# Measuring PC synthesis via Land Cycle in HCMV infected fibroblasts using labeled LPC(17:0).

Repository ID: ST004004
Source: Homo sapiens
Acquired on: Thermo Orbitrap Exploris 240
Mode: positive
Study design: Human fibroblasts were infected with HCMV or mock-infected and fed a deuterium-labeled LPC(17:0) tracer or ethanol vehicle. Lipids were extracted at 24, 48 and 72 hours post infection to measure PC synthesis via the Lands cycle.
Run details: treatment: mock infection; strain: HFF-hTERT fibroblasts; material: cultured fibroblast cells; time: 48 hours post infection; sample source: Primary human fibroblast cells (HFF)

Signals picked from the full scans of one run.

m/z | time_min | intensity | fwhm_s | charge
327.2892 | 5.39 | 1.4e5 | 6 | 1
345.2998 | 5.39 | 7.2e4 | 7 | -
408.3083 | 5.39 | 6.2e4 | 5 | -
774.5360 | 5.39 | 4.5e4 | 4 | -
367.2818 | 5.40 | 1.8e5 | 6 | 1
419.2369 | 5.40 | 1.4e5 | 5 | 1
427.2841 | 5.40 | 4.6e4 | 22 | -
722.4961 | 5.42 | 2.2e5 | 7 | 1
439.3393 | 5.42 | 1.8e5 | 5 | 1
690.4699 | 5.42 | 1.3e5 | 12 | 1
593.4419 | 5.42 | 1.1e5 | 6 | 2
417.3574 | 5.42 | 7.6e4 | 5 | -
740.4852 | 5.42 | 6.7e4 | 11 | -
635.3299 | 5.43 | 7.5e4 | 5 | -
455.3342 | 5.44 | 5.0e5 | 6 | 1
415.3418 | 5.44 | 2.1e5 | 6 | 1
571.4289 | 5.44 | 8.8e4 | 5 | 2
450.3788 | 5.44 | 7.8e4 | 5 | -
328.3208 | 5.44 | 7.0e4 | 5 | -
635.4884 | 5.44 | 6.2e4 | 7 | -
398.3628 | 5.46 | 2.6e5 | 24 | -
380.3522 | 5.46 | 7.7e4 | 21 | -
481.3308 | 5.46 | 7.2e4 | 5 | -
788.5510 | 5.46 | 6.2e4 | 5 | -
296.2946 | 5.46 | 5.5e4 | 6 | -
651.5667 | 5.46 | 4.8e4 | 6 | -
549.4158 | 5.47 | 7.8e4 | 5 | -
888.6030 | 5.47 | 6.8e4 | 3 | -
510.3916 | 5.47 | 6.4e4 | 9 | -
363.2521 | 5.48 | 8.2e4 | 10 | -
337.2712 | 5.50 | 2.0e5 | 6 | 1
487.4468 | 5.50 | 2.0e5 | 5 | -
317.3049 | 5.50 | 1.8e5 | 6 | 1
417.3363 | 5.50 | 1.0e5 | 6 | 1
473.4312 | 5.50 | 4.7e4 | 4 | -
650.4388 | 5.51 | 3.7e5 | 7 | 1
664.5095 | 5.51 | 8.5e4 | 7 | 2
283.2631 | 5.51 | 6.5e4 | 10 | -
484.3501 | 5.51 | 4.6e4 | 24 | -
567.5821 | 5.53 | 1.1e5 | 6 | 1
530.4204 | 5.53 | 9.9e4 | 10 | 1
397.2919 | 5.53 | 8.0e4 | 7 | -
662.4999 | 5.54 | 1.1e5 | 7 | 1
1002.6708 | 5.54 | 5.0e4 | 3 | -
497.3816 | 5.54 | 4.9e4 | 16 | -
442.3890 | 5.54 | 4.6e4 | 3 | -
306.2766 | 5.55 | 5.5e5 | 7 | 1
693.5302 | 5.55 | 1.1e5 | 4 | -
441.2984 | 5.55 | 8.2e4 | 30 | -
385.2350 | 5.55 | 4.6e4 | 11 | -
355.2519 | 5.57 | 1.1e5 | 7 | -
431.1691 | 5.57 | 1.0e5 | 6 | -
363.1817 | 5.57 | 1.0e5 | 3 | -
499.1566 | 5.57 | 6.9e4 | 3 | -
626.2328 | 5.57 | 4.5e4 | 14 | -
676.4540 | 5.58 | 3.4e5 | 9 | 1
295.1943 | 5.58 | 1.4e5 | 6 | -
693.6131 | 5.58 | 1.2e5 | 9 | 1
732.5166 | 5.58 | 7.9e4 | 7 | -
226.2529 | 5.58 | 6.4e4 | 7 | -
436.3549 | 5.58 | 4.9e4 | 7 | -
421.3095 | 5.59 | 3.3e5 | 6 | 1
798.7157 | 5.59 | 3.1e5 | 5 | 1
473.2826 | 5.59 | 1.5e5 | 7 | -
552.4021 | 5.59 | 1.3e5 | 9 | -
724.5117 | 5.59 | 1.1e5 | 11 | -
797.7197 | 5.59 | 1.1e5 | 6 | -
692.4856 | 5.59 | 1.1e5 | 9 | -
660.4887 | 5.59 | 1.0e5 | 11 | -
399.3663 | 5.59 | 1.0e5 | 7 | -
708.4801 | 5.59 | 1.0e5 | 7 | -
258.2701 | 5.59 | 9.3e4 | 21 | -
504.4427 | 5.59 | 9.0e4 | 5 | -
706.5010 | 5.59 | 6.7e4 | 11 | -
551.4347 | 5.59 | 6.7e4 | 5 | -
774.5265 | 5.59 | 6.3e4 | 7 | -
409.1620 | 5.59 | 5.8e4 | 18 | -
702.3994 | 5.59 | 5.6e4 | 13 | -
454.3738 | 5.59 | 4.9e4 | 8 | -
444.3854 | 5.61 | 6.9e5 | 5 | -
746.5943 | 5.61 | 5.9e5 | 4 | -
450.3044 | 5.61 | 5.8e5 | 5 | 1
784.6817 | 5.61 | 5.6e5 | 4 | 1
768.6318 | 5.61 | 5.3e5 | 3 | -
769.6466 | 5.61 | 5.1e5 | 3 | 1
714.6223 | 5.61 | 5.0e5 | 4 | 1
343.3205 | 5.61 | 4.1e5 | 5 | -
446.3454 | 5.61 | 4.0e5 | 5 | 1
791.5973 | 5.61 | 3.9e5 | 4 | 1
767.6349 | 5.61 | 3.5e5 | 5 | -
423.2141 | 5.61 | 3.5e5 | 11 | -
764.6049 | 5.61 | 3.4e5 | 5 | -
1108.9310 | 5.61 | 3.0e5 | 3 | -
772.5906 | 5.61 | 3.0e5 | 5 | -
824.7130 | 5.61 | 2.8e5 | 2 | -
798.6990 | 5.61 | 2.8e5 | 3 | -
384.3155 | 5.61 | 2.7e5 | 5 | -
423.2678 | 5.61 | 2.4e5 | 5 | -
852.7247 | 5.61 | 2.0e5 | 4 | 1
445.3489 | 5.61 | 1.9e5 | 5 | 1
495.3075 | 5.61 | 1.8e5 | 6 | -
441.3382 | 5.61 | 1.8e5 | 4 | -
484.4167 | 5.61 | 1.7e5 | 5 | -
500.4478 | 5.61 | 1.7e5 | 5 | -
429.3189 | 5.61 | 1.7e5 | 5 | -
719.5779 | 5.61 | 1.7e5 | 5 | -
811.7166 | 5.61 | 1.6e5 | 2 | -
508.3757 | 5.61 | 1.6e5 | 4 | -
485.4357 | 5.61 | 1.6e5 | 5 | -
327.3256 | 5.61 | 1.4e5 | 5 | -
723.6101 | 5.61 | 1.4e5 | 3 | -
783.6854 | 5.61 | 1.4e5 | 3 | -
528.4791 | 5.61 | 1.3e5 | 5 | -
494.3112 | 5.61 | 1.3e5 | 6 | -
810.7339 | 5.61 | 1.3e5 | 4 | 1
764.5679 | 5.61 | 1.2e5 | 3 | -
724.6126 | 5.61 | 1.1e5 | 4 | -
471.2141 | 5.61 | 1.1e5 | 64 | -
419.2427 | 5.61 | 1.1e5 | 11 | -
533.2370 | 5.61 | 1.1e5 | 6 | -
520.3629 | 5.61 | 9.2e4 | 3 | -
587.5071 | 5.61 | 8.8e4 | 7 | -
622.4074 | 5.61 | 8.8e4 | 6 | -
428.3224 | 5.61 | 8.7e4 | 4 | -
466.2750 | 5.61 | 8.6e4 | 7 | -
860.6656 | 5.61 | 8.6e4 | 6 | -
1079.9211 | 5.61 | 8.5e4 | 4 | -
630.4784 | 5.61 | 8.4e4 | 22 | -
498.3999 | 5.61 | 7.3e4 | 16 | -
514.3947 | 5.61 | 6.8e4 | 8 | -
769.5719 | 5.62 | 6.8e5 | 3 | 1
406.2975 | 5.62 | 5.9e5 | 5 | -
249.2577 | 5.62 | 4.2e5 | 4 | 1
707.5981 | 5.62 | 3.4e5 | 3 | -
424.3079 | 5.62 | 3.1e5 | 5 | -
449.2848 | 5.62 | 3.0e5 | 5 | 1
428.2794 | 5.62 | 2.7e5 | 7 | -
809.6081 | 5.62 | 2.7e5 | 5 | -
664.5846 | 5.62 | 2.4e5 | 5 | 1
468.3149 | 5.62 | 2.3e5 | 5 | -
783.6115 | 5.62 | 2.2e5 | 4 | -
801.5750 | 5.62 | 2.1e5 | 3 | -
465.2497 | 5.62 | 2.0e5 | 6 | -
511.2551 | 5.62 | 1.6e5 | 6 | -
415.3577 | 5.62 | 1.6e5 | 4 | -
790.6009 | 5.62 | 1.5e5 | 4 | -
615.5381 | 5.62 | 1.5e5 | 6 | -
725.6090 | 5.62 | 1.5e5 | 3 | -
642.6020 | 5.62 | 1.5e5 | 3 | -
384.3278 | 5.62 | 1.4e5 | 5 | -
439.3199 | 5.62 | 1.3e5 | 6 | -
768.5760 | 5.62 | 1.3e5 | 3 | -
443.3891 | 5.62 | 1.2e5 | 7 | -
439.2560 | 5.62 | 1.2e5 | 7 | -
446.4203 | 5.62 | 1.2e5 | 5 | -
455.3149 | 5.62 | 9.7e4 | 9 | -
840.5737 | 5.62 | 9.3e4 | 8 | 1
517.2894 | 5.62 | 9.1e4 | 6 | -
458.4200 | 5.62 | 8.8e4 | 6 | -
465.3161 | 5.62 | 8.6e4 | 6 | -
503.1070 | 5.62 | 8.4e4 | 7 | -
367.3358 | 5.62 | 7.9e4 | 6 | -
440.3581 | 5.62 | 7.8e4 | 11 | -
472.4166 | 5.62 | 7.5e4 | 4 | -
678.5856 | 5.62 | 7.1e4 | 9 | -
628.5506 | 5.62 | 6.4e4 | 8 | -
437.3237 | 5.62 | 6.0e4 | 11 | -
443.2678 | 5.63 | 4.6e5 | 6 | 1
449.3407 | 5.63 | 4.4e5 | 5 | 1
469.3112 | 5.63 | 3.9e5 | 5 | 1
537.1913 | 5.63 | 2.0e5 | 6 | 1
833.2402 | 5.63 | 1.6e5 | 7 | -
399.3274 | 5.63 | 1.5e5 | 4 | -
299.2944 | 5.63 | 1.3e5 | 4 | -
299.0615 | 5.63 | 1.1e5 | 12 | -
251.1641 | 5.63 | 9.6e4 | 31 | -
568.1912 | 5.63 | 7.5e4 | 3 | -
449.2721 | 5.63 | 7.4e4 | 6 | -
1085.8723 | 5.63 | 7.1e4 | 3 | -
311.2944 | 5.63 | 6.0e4 | 11 | -
363.2529 | 5.63 | 5.4e4 | 16 | -
442.2280 | 5.65 | 1.1e5 | 71 | -
516.2931 | 5.65 | 1.1e5 | 6 | -
699.2547 | 5.65 | 1.0e5 | 17 | -
472.2860 | 5.65 | 9.4e4 | 6 | -
484.3844 | 5.65 | 8.3e4 | 11 | -
678.4696 | 5.66 | 1.7e5 | 7 | -
718.5012 | 5.66 | 7.9e4 | 3 | -
527.3193 | 5.66 | 6.4e4 | 11 | -
445.1197 | 5.66 | 5.8e4 | 8 | -
702.2128 | 5.68 | 7.0e5 | 5 | 1
578.4177 | 5.68 | 2.2e5 | 6 | 1
677.5820 | 5.68 | 1.1e5 | 8 | -
368.4249 | 5.68 | 8.5e4 | 4 | -
825.6762 | 5.69 | 1.4e5 | 4 | 1
744.5167 | 5.69 | 6.9e4 | 18 | -
772.6138 | 5.69 | 6.7e4 | 2 | -
856.5682 | 5.69 | 5.2e4 | 3 | 1
342.3365 | 5.70 | 1.6e5 | 4 | -
402.3214 | 5.70 | 1.1e5 | 3 | -
